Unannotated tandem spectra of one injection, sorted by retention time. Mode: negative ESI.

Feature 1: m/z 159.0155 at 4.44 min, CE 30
Ion m/z	59.0143	71.9929
I(rel)	100	9

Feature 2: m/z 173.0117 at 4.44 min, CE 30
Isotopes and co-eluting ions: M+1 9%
Ion m/z	41.0025	115.0018
I(rel)	30	100

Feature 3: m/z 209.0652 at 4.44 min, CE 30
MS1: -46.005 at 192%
Ion m/z	59.0142
I(rel)	100

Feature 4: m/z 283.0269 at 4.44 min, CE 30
Ion m/z	59.0132	61.9881	130.0851	157.0369	201.0292
I(rel)	78	13	100	64	20

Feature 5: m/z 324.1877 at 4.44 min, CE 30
Ion m/z	103.0056	114.0602	130.0880	155.1225	209.1289
I(rel)	14	30	100	44	81

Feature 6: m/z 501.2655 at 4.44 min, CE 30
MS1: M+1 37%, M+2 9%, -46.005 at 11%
Ion m/z	217.0034	359.0152	471.2400	471.2540	501.2645
I(rel)	24	63	22	72	100

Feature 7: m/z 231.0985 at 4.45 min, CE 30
Ion m/z	59.0185	74.0234	101.0708	101.0813	127.0928
I(rel)	5	74	100	20	22

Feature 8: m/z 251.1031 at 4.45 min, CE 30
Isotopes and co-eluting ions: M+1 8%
Ion m/z	59.0158	66.0005	119.0534	126.0575	130.0862	143.0597	161.0732
I(rel)	15	100	21	22	61	23	55

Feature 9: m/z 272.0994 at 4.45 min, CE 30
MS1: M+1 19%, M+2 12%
Ion m/z	59.0152	115.0906	128.0759	130.0865	186.1226	210.0654	212.0756
I(rel)	33	2	5	100	3	3	3

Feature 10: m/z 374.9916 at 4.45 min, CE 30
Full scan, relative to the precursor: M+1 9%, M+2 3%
Ion m/z	59.0147	156.9825	173.0128	217.0037	261.1143
I(rel)	16	2	23	100	2

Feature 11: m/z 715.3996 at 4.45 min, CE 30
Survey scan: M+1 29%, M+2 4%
Ion m/z	685.4036	715.4037
I(rel)	11	100

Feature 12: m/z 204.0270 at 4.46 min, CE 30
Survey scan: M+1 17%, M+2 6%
Ion m/z	45.9932	59.0106	59.0157	60.0167	60.9950	61.0194	61.9911	87.0067
I(rel)	31	23	100	66	39	39	32	98

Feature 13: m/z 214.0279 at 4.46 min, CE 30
Ion m/z	130.0880
I(rel)	100

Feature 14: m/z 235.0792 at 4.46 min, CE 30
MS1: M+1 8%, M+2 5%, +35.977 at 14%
Ion m/z	59.0147
I(rel)	100

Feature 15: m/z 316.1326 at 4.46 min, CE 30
Ion m/z	59.0145	130.0892	197.0348	256.2381
I(rel)	100	47	87	22

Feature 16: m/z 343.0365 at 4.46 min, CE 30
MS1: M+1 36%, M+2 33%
Ion m/z	59.0143	130.0832	157.0366	201.0265	242.1878
I(rel)	28	3	17	100	8

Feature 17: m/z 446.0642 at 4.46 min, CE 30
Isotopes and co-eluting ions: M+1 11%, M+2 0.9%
Ion m/z	130.0848	217.0024	241.0928	288.0754	288.0951
I(rel)	18	9	20	100	16

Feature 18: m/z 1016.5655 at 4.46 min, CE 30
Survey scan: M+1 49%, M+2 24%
Ion m/z	1016.5595	1016.5906
I(rel)	100	20

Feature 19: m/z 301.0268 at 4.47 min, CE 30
Ion m/z	59.0132	115.0263	155.1120	158.9729	159.0163	201.0212
I(rel)	27	24	16	22	100	56

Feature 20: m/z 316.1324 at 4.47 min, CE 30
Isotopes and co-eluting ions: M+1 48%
Ion m/z	59.0144	107.0626	154.0164
I(rel)	100	11	34

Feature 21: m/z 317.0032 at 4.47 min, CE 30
Ion m/z	59.0150	115.0255	115.0357	131.0147	135.0546	140.9989	159.0129	173.0111	212.9451	217.0064
I(rel)	56	15	9	6	13	26	100	38	8	73

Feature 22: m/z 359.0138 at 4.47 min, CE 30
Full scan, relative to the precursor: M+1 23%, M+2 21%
Ion m/z	59.0143	130.0872	157.0393	173.0105	201.0256	217.0030
I(rel)	23	2	5	16	19	100

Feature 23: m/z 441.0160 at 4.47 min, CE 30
Ion m/z	217.0051
I(rel)	100

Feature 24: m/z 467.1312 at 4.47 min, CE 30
Ion m/z	120.0438	138.0557	150.0602	168.0682	168.0769	175.0069	200.0538	202.0565
I(rel)	20	31	15	100	23	8	8	42

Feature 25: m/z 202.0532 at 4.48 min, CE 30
Ion m/z	59.0143	60.0183
I(rel)	100	8

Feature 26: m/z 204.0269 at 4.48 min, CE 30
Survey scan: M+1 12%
Ion m/z	41.9996	59.0153	60.0186	60.9926	61.9882
I(rel)	5	100	56	6	9

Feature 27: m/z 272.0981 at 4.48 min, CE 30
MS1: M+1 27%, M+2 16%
Ion m/z	59.0136	130.0892	210.0534	210.0649	212.0697
I(rel)	33	100	6	10	11

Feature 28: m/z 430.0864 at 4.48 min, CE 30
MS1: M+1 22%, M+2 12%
Ion m/z	59.0135	130.0886	201.0307	217.0070	272.1006	288.0784
I(rel)	7	15	31	44	38	100

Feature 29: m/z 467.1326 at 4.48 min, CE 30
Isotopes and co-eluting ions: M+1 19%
Ion m/z	98.0264	100.0253	138.0532	138.0617	168.0646	423.2355
I(rel)	27	11	52	13	100	11

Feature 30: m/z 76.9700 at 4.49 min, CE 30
Ion m/z	59.9693	76.9733
I(rel)	93	100

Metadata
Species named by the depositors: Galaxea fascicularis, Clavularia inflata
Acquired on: ABI Sciex 6600 TripleTOF
Time: 72 h
Material: whole coral holobiont
Treatment: heat stress (33 °C)
Method: HILIC, negative mode
Sample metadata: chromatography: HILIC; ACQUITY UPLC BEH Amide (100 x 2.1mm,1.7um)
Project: Lineage-Specific Thermal Tolerance Mechanisms in Stony and Soft Corals: Insights from Photophysiology and Metabolomics
Repository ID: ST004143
